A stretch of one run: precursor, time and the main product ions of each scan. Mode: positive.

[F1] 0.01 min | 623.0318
(331.942 : 97)
(393.963 : 166)
(413.970 : 106)
(415.967 : 123)
(455.982 : 157)
(475.988 : 172)
(477.985 : 305)
(540.004 : 792)
(558.015 : 253)
(623.032 : 999)

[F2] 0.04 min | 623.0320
(331.944 : 89)
(393.963 : 128)
(413.970 : 89)
(415.964 : 96)
(455.983 : 149)
(475.989 : 137)
(477.986 : 264)
(540.003 : 692)
(558.014 : 231)
(623.031 : 999)

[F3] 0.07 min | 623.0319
(393.964 : 129)
(413.969 : 99)
(415.966 : 98)
(455.983 : 141)
(475.990 : 127)
(477.984 : 276)
(540.004 : 715)
(541.007 : 88)
(558.015 : 238)
(623.031 : 999)

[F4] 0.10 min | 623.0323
(393.964 : 162)
(413.971 : 80)
(415.966 : 99)
(455.983 : 152)
(475.989 : 153)
(477.984 : 271)
(540.004 : 775)
(541.009 : 83)
(558.014 : 247)
(623.032 : 999)

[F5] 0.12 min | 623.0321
(331.943 : 106)
(393.962 : 194)
(413.971 : 123)
(415.967 : 116)
(455.983 : 161)
(475.991 : 178)
(477.986 : 327)
(540.003 : 859)
(558.017 : 308)
(623.032 : 999)

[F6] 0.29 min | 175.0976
(70.033 : 999)
(71.018 : 45)
(71.037 : 34)
(112.058 : 53)
(113.998 : 26)
(116.044 : 121)
(129.023 : 203)
(130.071 : 252)
(158.071 : 37)
(175.098 : 79)

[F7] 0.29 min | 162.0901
(84.014 : 114)
(84.051 : 43)
(84.998 : 326)
(86.001 : 53)
(102.063 : 844)
(103.010 : 518)
(103.066 : 30)
(104.014 : 52)
(144.076 : 32)
(162.090 : 999)

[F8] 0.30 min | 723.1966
(212.834 : 27)
(248.880 : 130)
(250.876 : 26)
(251.015 : 40)
(296.030 : 29)
(381.070 : 999)
(382.074 : 161)
(383.070 : 96)

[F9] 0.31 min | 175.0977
(70.033 : 999)
(71.018 : 35)
(71.037 : 38)
(98.031 : 31)
(112.060 : 52)
(116.044 : 131)
(129.023 : 278)
(130.073 : 271)
(158.070 : 78)
(175.099 : 68)

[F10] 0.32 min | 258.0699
(86.066 : 35)
(104.079 : 74)
(124.013 : 999)
(124.974 : 110)
(125.017 : 76)
(129.023 : 83)
(157.020 : 99)
(168.037 : 49)
(183.063 : 107)
(184.054 : 78)

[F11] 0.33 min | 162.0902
(84.014 : 467)
(84.998 : 438)
(86.002 : 41)
(98.031 : 76)
(102.027 : 52)
(102.063 : 626)
(103.011 : 595)
(104.013 : 44)
(144.041 : 128)
(162.090 : 999)

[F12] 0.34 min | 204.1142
(70.033 : 487)
(72.012 : 416)
(84.998 : 294)
(86.030 : 46)
(113.044 : 999)
(114.028 : 226)
(116.045 : 64)
(141.042 : 37)
(141.078 : 39)
(159.054 : 458)

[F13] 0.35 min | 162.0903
(84.014 : 999)
(84.999 : 394)
(95.020 : 646)
(98.032 : 266)
(102.064 : 835)
(103.012 : 480)
(105.018 : 188)
(119.023 : 297)
(123.017 : 296)
(162.089 : 617)

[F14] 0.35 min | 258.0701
(70.033 : 65)
(84.050 : 166)
(86.066 : 65)
(104.079 : 68)
(112.023 : 57)
(124.013 : 999)
(124.974 : 105)
(125.016 : 83)
(126.042 : 34)
(130.025 : 34)

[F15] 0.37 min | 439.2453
(72.012 : 68)
(86.030 : 104)
(114.028 : 135)
(116.044 : 64)
(131.057 : 195)
(157.038 : 52)
(157.075 : 56)
(175.050 : 40)
(220.112 : 999)
(221.115 : 103)

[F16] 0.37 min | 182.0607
(77.007 : 60)
(91.025 : 999)
(95.020 : 401)
(107.022 : 186)
(109.038 : 57)
(118.038 : 73)
(119.023 : 554)
(123.018 : 464)
(136.051 : 541)
(147.020 : 67)

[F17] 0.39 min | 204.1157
(70.033 : 537)
(72.012 : 533)
(86.030 : 54)
(86.067 : 78)
(113.044 : 999)
(114.029 : 149)
(115.059 : 42)
(116.044 : 51)
(142.026 : 38)
(159.054 : 375)

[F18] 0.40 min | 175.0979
(70.033 : 65)
(72.012 : 999)
(73.016 : 29)
(84.052 : 26)
(86.030 : 38)
(89.041 : 194)
(113.996 : 24)
(129.023 : 206)
(130.037 : 380)

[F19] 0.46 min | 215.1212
(70.033 : 467)
(71.036 : 38)
(72.012 : 35)
(72.049 : 382)
(84.049 : 41)
(86.067 : 24)
(116.044 : 999)
(117.048 : 40)
(138.077 : 22)

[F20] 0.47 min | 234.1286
(70.033 : 209)
(72.012 : 999)
(84.014 : 390)
(86.030 : 208)
(86.066 : 386)
(128.045 : 119)
(130.025 : 181)
(132.078 : 149)
(157.039 : 146)
(170.097 : 96)

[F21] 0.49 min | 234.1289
(70.033 : 234)
(72.012 : 780)
(84.014 : 999)
(86.030 : 215)
(86.066 : 302)
(104.080 : 248)
(130.025 : 573)
(169.112 : 185)
(170.096 : 285)
(216.105 : 277)

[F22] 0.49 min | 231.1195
(70.033 : 170)
(72.012 : 148)
(84.014 : 999)
(84.050 : 172)
(84.998 : 869)
(102.063 : 168)
(104.079 : 126)
(130.026 : 257)
(168.080 : 277)
(170.095 : 120)

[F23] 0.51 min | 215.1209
(70.033 : 384)
(72.049 : 271)
(84.049 : 52)
(98.031 : 43)
(111.029 : 29)
(116.044 : 999)
(117.046 : 58)
(138.081 : 31)
(158.060 : 35)
(182.072 : 36)

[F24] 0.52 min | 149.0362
(77.007 : 387)
(79.023 : 287)
(84.014 : 70)
(91.025 : 144)
(93.041 : 87)
(95.021 : 237)
(103.026 : 999)
(104.031 : 75)
(105.016 : 322)
(135.006 : 78)

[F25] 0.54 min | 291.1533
(68.017 : 140)
(70.033 : 65)
(72.012 : 842)
(85.046 : 156)
(113.044 : 86)
(114.028 : 260)
(120.055 : 75)
(131.056 : 99)
(157.075 : 999)
(159.054 : 89)

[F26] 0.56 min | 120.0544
(77.007 : 465)
(91.025 : 462)
(92.028 : 67)
(95.020 : 255)
(102.018 : 87)
(103.026 : 999)
(104.029 : 122)
(105.017 : 309)
(118.039 : 101)
(120.054 : 151)

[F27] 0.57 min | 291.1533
(68.017 : 154)
(70.033 : 83)
(72.012 : 861)
(85.046 : 169)
(102.027 : 164)
(113.044 : 88)
(114.028 : 260)
(120.055 : 86)
(131.057 : 91)
(157.075 : 999)

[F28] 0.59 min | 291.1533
(68.017 : 134)
(72.012 : 876)
(85.046 : 209)
(102.026 : 198)
(113.044 : 110)
(114.028 : 274)
(120.054 : 113)
(131.057 : 105)
(157.075 : 999)
(158.077 : 103)

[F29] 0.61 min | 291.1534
(68.017 : 132)
(70.033 : 112)
(72.012 : 894)
(85.045 : 145)
(101.031 : 100)
(102.027 : 235)
(113.045 : 106)
(114.028 : 289)
(131.057 : 93)
(157.075 : 999)

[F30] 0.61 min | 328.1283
(120.054 : 750)
(132.056 : 755)
(161.046 : 199)
(166.064 : 300)
(198.071 : 176)
(244.081 : 168)
(246.097 : 326)
(264.109 : 999)
(292.105 : 681)
(310.117 : 308)

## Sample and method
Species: Clitocybe dilatata
MS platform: impact HD
This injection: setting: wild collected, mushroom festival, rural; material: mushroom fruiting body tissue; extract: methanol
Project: Mount Pisgah Mushrooms 2019 Samples
